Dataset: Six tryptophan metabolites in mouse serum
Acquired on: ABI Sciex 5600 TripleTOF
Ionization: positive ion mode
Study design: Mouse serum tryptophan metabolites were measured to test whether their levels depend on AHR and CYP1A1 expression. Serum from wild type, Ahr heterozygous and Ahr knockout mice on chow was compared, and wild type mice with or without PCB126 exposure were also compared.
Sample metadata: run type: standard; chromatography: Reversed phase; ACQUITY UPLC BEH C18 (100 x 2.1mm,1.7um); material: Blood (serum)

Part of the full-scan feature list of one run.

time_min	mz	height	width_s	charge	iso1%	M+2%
9.71	185.923	8.9e1	34	-	-	-
9.71	179.105	7.3e1	18	-	-	-
9.71	178.122	5.8e1	36	-	-	-
9.76	195.100	1.9e2	16	-	-	-
9.76	337.164	1.8e2	10	-	-	-
9.76	55.934	1.8e2	487	-	-	-
9.76	241.103	1.5e2	21	-	-	-
9.76	119.086	1.5e2	117	-	-	-
9.76	154.967	1.4e2	16	-	-	-
9.76	265.179	1.4e2	18	-	-	-
9.76	313.905	1.4e2	31	-	-	-
9.76	233.078	1.3e2	18	-	-	-
9.76	125.094	1.1e2	16	-	-	-
9.76	110.960	1.1e2	80	-	-	-
9.76	229.142	1.0e2	23	-	-	-
9.76	371.314	1.0e2	28	-	-	-
9.76	305.156	9.3e1	39	-	-	-
9.76	286.921	9.0e1	70	-	-	-
9.76	69.012	8.9e1	62	-	-	-
9.76	164.143	8.8e1	21	-	-	-
9.76	323.181	6.2e1	21	-	-	-
9.80	303.882	9.9e1	16	-	-	-
9.80	397.184	6.0e1	47	-	-	-
9.80	177.054	3.5e1	26	-	-	-
9.84	167.107	3.4e1	21	-	-	-
9.89	371.105	9.9e1	65	-	-	-
9.89	253.141	7.0e1	13	-	-	-
9.89	191.068	2.7e1	21	-	-	-
9.93	367.268	1.1e2	8	-	-	-
9.93	285.882	5.9e1	26	-	-	-
9.93	117.959	4.8e1	10	-	-	-
9.97	384.308	1.6e2	26	-	-	-
9.97	293.857	1.4e2	34	-	-	-
9.97	353.158	1.2e2	23	-	-	-
9.97	349.189	9.9e1	23	-	-	-
9.97	269.136	9.9e1	44	-	-	-
9.97	788.610	8.8e1	23	-	-	-
10.02	389.251	7.8e2	16	1	27	-
10.02	191.129	6.2e2	10	-	-	-
10.02	310.116	2.6e2	16	-	-	-
10.02	393.299	2.5e2	16	-	-	-
10.02	181.085	1.8e2	21	-	-	-
10.02	73.028	1.7e2	10	-	-	-
10.02	526.292	1.7e2	26	-	-	-
10.02	235.126	1.4e2	18	-	-	-
10.02	56.156	1.3e2	13	-	-	-
10.02	199.133	1.2e2	28	-	-	-
10.02	157.085	1.2e2	34	-	-	-
10.02	134.081	1.1e2	28	-	-	-
10.02	333.143	1.1e2	13	-	-	-
10.02	234.096	1.1e2	13	-	-	-
10.02	273.168	1.0e2	65	-	-	-
10.02	359.205	9.9e1	16	-	-	-
10.02	251.126	9.9e1	36	-	-	-
10.02	218.925	9.3e1	23	-	-	-
10.02	121.065	9.2e1	23	-	-	-
10.02	205.084	8.2e1	16	-	-	-
10.02	226.912	6.3e1	16	-	-	-
10.02	74.060	4.5e1	39	-	-	-
10.06	499.206	3.5e2	16	-	-	-
10.06	215.090	1.3e2	57	-	-	-
10.06	151.112	1.3e2	16	-	-	-
10.06	243.885	1.1e2	36	-	-	-
10.06	193.084	1.0e2	122	-	-	-
10.06	235.166	1.0e2	26	-	-	-
10.06	138.979	1.0e2	93	-	-	-
10.06	177.090	8.4e1	26	-	-	-
10.06	249.110	8.3e1	54	-	-	-
10.06	227.127	7.7e1	52	-	-	-
10.06	267.158	6.3e1	34	-	-	-
10.10	403.188	2.2e2	10	-	-	-
10.10	542.242	1.2e2	10	-	-	-
10.10	80.050	1.1e2	10	-	-	-
10.10	256.080	9.9e1	44	-	-	-
10.10	384.249	9.1e1	13	-	-	-
10.10	209.080	6.7e1	23	-	-	-
10.10	125.059	5.6e1	21	-	-	-
10.15	425.168	6.0e2	16	1	27	-
10.15	237.111	2.1e2	18	-	-	-
10.15	72.937	1.8e2	640	-	-	-
10.15	253.176	1.2e2	23	-	-	-
10.15	363.075	9.6e1	73	-	-	-
10.15	311.182	9.6e1	18	-	-	-
10.15	141.071	9.2e1	23	-	-	-
10.15	97.955	8.5e1	26	-	-	-
10.15	225.110	8.2e1	49	-	-	-
10.15	67.022	8.0e1	75	-	-	-
10.15	191.934	7.7e1	44	-	-	-
10.15	184.887	7.4e1	23	-	-	-
10.15	137.096	5.5e1	23	-	-	-
10.15	91.054	4.8e1	16	-	-	-
10.19	233.151	2.0e2	18	-	-	-
10.19	193.158	1.6e2	16	-	-	-
10.19	69.044	4.6e1	18	-	-	-
10.28	258.886	1.7e2	34	-	-	-
10.28	209.114	1.5e2	21	-	-	-
10.28	139.111	1.5e2	16	-	-	-
10.28	331.882	1.1e2	44	-	-	-
10.28	151.073	9.0e1	13	-	-	-
10.28	202.216	8.9e1	26	-	-	-
